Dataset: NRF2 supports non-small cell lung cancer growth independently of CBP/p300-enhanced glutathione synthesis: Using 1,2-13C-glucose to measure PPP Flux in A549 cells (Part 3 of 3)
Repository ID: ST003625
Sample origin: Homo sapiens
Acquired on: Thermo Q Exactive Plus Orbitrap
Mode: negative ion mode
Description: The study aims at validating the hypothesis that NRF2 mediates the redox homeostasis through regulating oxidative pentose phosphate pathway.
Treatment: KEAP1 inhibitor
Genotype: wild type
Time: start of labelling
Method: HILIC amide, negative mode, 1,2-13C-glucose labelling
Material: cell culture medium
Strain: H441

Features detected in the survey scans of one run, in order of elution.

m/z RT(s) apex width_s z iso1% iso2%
97.019 213 2.0e5 5 - - -
105.018 213 1.7e5 7 - - -
72.016 213 1.3e5 4 - - -
283.077 213 7.7e4 5 - - -
145.041 213 1.3e6 4 - - -
73.019 213 1.0e6 5 - - -
179.055 213 8.2e5 6 - - -
227.068 213 4.2e5 5 - - -
280.988 213 4.0e5 7 - - -
87.007 213 3.5e5 8 - - -
114.027 213 2.3e5 5 - - -
72.992 213 1.9e5 21 - - -
127.030 213 1.7e5 6 - - -
255.063 213 1.2e5 4 - - -
347.545 213 1.0e5 6 - - -
322.036 213 9.8e4 5 - - -
195.041 213 8.6e4 5 - - -
141.029 213 7.5e4 12 - - -
101.023 214 1.1e6 6 - - -
71.013 214 9.2e5 6 - - -
215.032 214 8.0e5 6 1 10 37
103.030 214 6.8e5 5 - - -
371.119 214 3.0e5 2 - - -
86.032 214 2.3e5 5 - - -
132.037 214 2.0e5 4 - - -
87.035 214 1.7e5 5 - - -
243.055 214 1.2e5 2 - - -
149.045 214 9.0e4 5 - - -
185.045 214 7.8e4 7 - - -
300.996 214 7.5e4 6 - - -
117.018 214 9.1e5 8 - - -
94.979 214 6.7e5 65 - - -
133.041 214 5.0e5 5 - - -
224.068 214 4.1e5 6 - - -
125.899 214 2.6e5 3 - - -
239.077 214 1.6e5 5 - - -
269.212 214 8.5e4 27 - - -
61.025 214 8.2e4 4 - - -
114.055 214 7.5e5 4 1 7 -
223.073 214 2.4e5 4 - - -
161.045 214 2.2e5 5 - - -
143.034 214 1.5e5 6 - - -
93.048 214 1.2e5 6 - - -
112.039 214 1.1e5 27 - - -
255.196 214 8.2e4 13 - - -
240.100 215 2.5e5 2 - - -
246.121 215 2.4e5 6 - - -
141.069 215 2.3e5 6 - - -
174.992 215 2.2e5 66 - - -
150.048 215 1.9e5 6 - - -
85.028 215 1.6e5 5 - - -
248.089 215 1.3e5 4 - - -
221.070 215 1.2e5 6 - - -
116.042 215 1.1e5 3 - - -
179.037 215 1.3e6 4 - - -
249.095 215 1.2e6 7 - - -
222.076 215 1.0e6 6 1 9 35
186.099 215 7.9e5 6 1 10 -
124.065 215 3.2e5 6 - - -
117.048 215 1.7e5 4 - - -
141.010 215 2.1e5 5 - - -
185.093 215 1.6e5 6 - - -
92.042 215 1.0e5 6 - - -
291.007 215 9.8e4 3 - - -
202.029 215 7.8e4 2 - - -
128.003 215 1.2e5 13 - - -
327.057 216 1.4e5 10 - - -
179.539 216 1.2e5 6 - - -
95.980 216 1.1e5 3 - - -
250.099 216 9.8e4 6 - - -
140.985 216 2.5e5 47 - - -
66.009 216 8.7e4 26 - - -
222.968 216 7.8e4 3 - - -
169.877 216 4.3e5 101 - - -
286.912 216 1.8e5 16 - - -
391.909 216 1.4e5 5 - - -
202.036 216 1.2e5 3 - - -
315.928 216 1.2e5 5 - - -
292.946 217 2.3e5 9 - - -
284.990 217 1.7e5 29 - - -
209.004 217 9.8e4 9 - - -
359.015 217 8.9e4 13 - - -
169.086 217 7.7e4 11 - - -
141.071 217 1.6e5 3 - - -
309.280 217 7.3e4 16 - - -
201.535 217 3.9e5 5 - - -
404.078 217 2.9e5 5 - - -
116.933 217 2.9e5 6 - - -
127.075 217 1.2e5 4 - - -
117.927 218 1.2e6 1 - - -
313.931 218 6.8e5 17 - - -
173.081 218 2.3e5 7 - - -
233.924 218 9.3e4 10 - - -
153.000 218 9.0e4 2 - - -
209.934 218 8.7e4 16 - - -
211.931 218 8.3e4 2 - - -
288.909 218 8.2e4 7 - - -
171.065 218 6.2e5 4 1 11 -
157.544 218 1.0e5 5 - - -
405.081 218 8.7e4 5 - - -
342.062 218 6.1e5 4 - - -
141.020 218 3.0e5 23 - - -
116.971 218 1.1e5 3 - - -
122.023 218 8.9e4 3 - - -
196.909 218 7.8e4 13 - - -
116.923 218 7.6e4 7 - - -
147.962 219 9.6e4 3 - - -
125.899 219 2.5e5 2 - - -
234.921 219 7.6e4 17 - - -
117.928 219 1.3e6 2 - - -
343.065 219 1.5e5 4 - - -
283.029 219 1.3e5 15 - - -
248.956 219 1.2e5 2 - - -
295.920 219 9.2e4 6 - - -
238.950 219 7.5e4 4 - - -
232.924 220 5.6e5 17 - - -
143.021 220 2.3e5 2 - - -
121.040 220 1.6e5 3 - - -
432.084 220 1.4e5 14 - - -
121.943 220 7.2e4 14 - - -
141.069 220 2.4e5 5 - - -
122.023 220 9.4e4 5 - - -
116.968 220 9.4e4 3 - - -
294.982 220 9.0e4 3 - - -
170.045 220 8.5e4 4 - - -
434.052 220 7.9e4 5 - - -
116.970 220 1.1e5 7 - - -
292.891 220 9.2e4 16 - - -
193.014 220 8.8e4 7 - - -
116.923 220 8.4e4 2 - - -
218.999 220 1.5e5 42 - - -
310.902 220 1.4e5 15 - - -
159.029 221 1.5e5 5 - - -
149.944 221 1.1e5 16 - - -
347.545 221 1.0e5 4 - - -
415.076 221 1.3e5 7 - - -
300.010 221 1.3e5 8 - - -
239.201 221 1.0e5 7 - - -
325.311 221 8.8e4 15 - - -
125.899 222 2.3e5 2 - - -
148.969 222 1.6e5 14 - - -
165.021 222 1.1e5 8 - - -
216.899 222 9.3e4 24 - - -
121.028 222 7.0e5 38 - - -
141.010 222 2.6e5 9 - - -
140.961 222 2.6e5 11 - - -
116.933 222 2.4e5 2 - - -
284.056 222 2.2e5 4 1 20 -
248.846 222 2.1e5 13 - - -
119.946 222 1.7e5 14 - - -
141.023 222 1.2e5 27 - - -
448.079 222 1.1e5 6 - - -
121.040 222 1.0e5 3 - - -
116.886 222 9.3e4 12 - - -
171.957 222 7.5e4 8 - - -
346.552 222 1.0e5 7 - - -
446.100 222 8.8e4 9 - - -
185.081 222 8.7e4 29 - - -
223.020 223 6.9e5 21 - - -
363.057 223 2.0e5 4 2 60 -
216.992 223 1.2e5 9 - - -
102.055 223 8.4e4 9 - - -
155.107 223 7.6e4 11 - - -
125.899 223 2.1e5 1 - - -
355.065 223 1.4e5 7 2 72 -
76.969 223 7.7e4 18 - - -
118.932 224 1.2e5 35 - - -
415.577 224 7.4e4 6 - - -
201.076 224 7.6e4 6 - - -
217.107 224 8.6e4 8 - - -
147.946 225 2.3e5 30 - - -
305.023 225 2.2e5 17 - - -
418.057 225 1.3e5 11 - - -
141.070 225 2.6e5 4 - - -
456.995 225 1.1e5 9 - - -
116.923 225 8.4e4 7 - - -
173.045 225 8.4e5 5 1 8 -
188.056 225 4.9e5 4 - - -
159.065 226 2.4e5 12 - - -
125.899 226 2.2e5 5 - - -
140.962 226 2.6e5 4 - - -
217.012 226 1.7e5 2 - - -
101.980 226 9.1e4 14 - - -
197.008 226 8.8e4 8 - - -
143.063 226 7.8e4 4 - - -
103.955 226 1.0e5 4 - - -
116.971 226 9.1e4 5 - - -
301.035 226 8.9e4 11 - - -
141.010 227 2.6e5 6 - - -
146.907 227 1.9e5 3 - - -
220.996 227 3.5e5 67 - - -
99.924 227 1.7e5 13 - - -
321.064 227 1.1e5 5 - - -
152.985 227 7.3e4 5 - - -
387.026 227 1.3e5 10 - - -
116.933 228 2.5e5 2 - - -
463.012 228 1.5e5 7 - - -
187.060 228 1.4e5 6 - - -
154.946 228 7.3e5 18 - - -
134.046 228 4.0e5 35 - - -
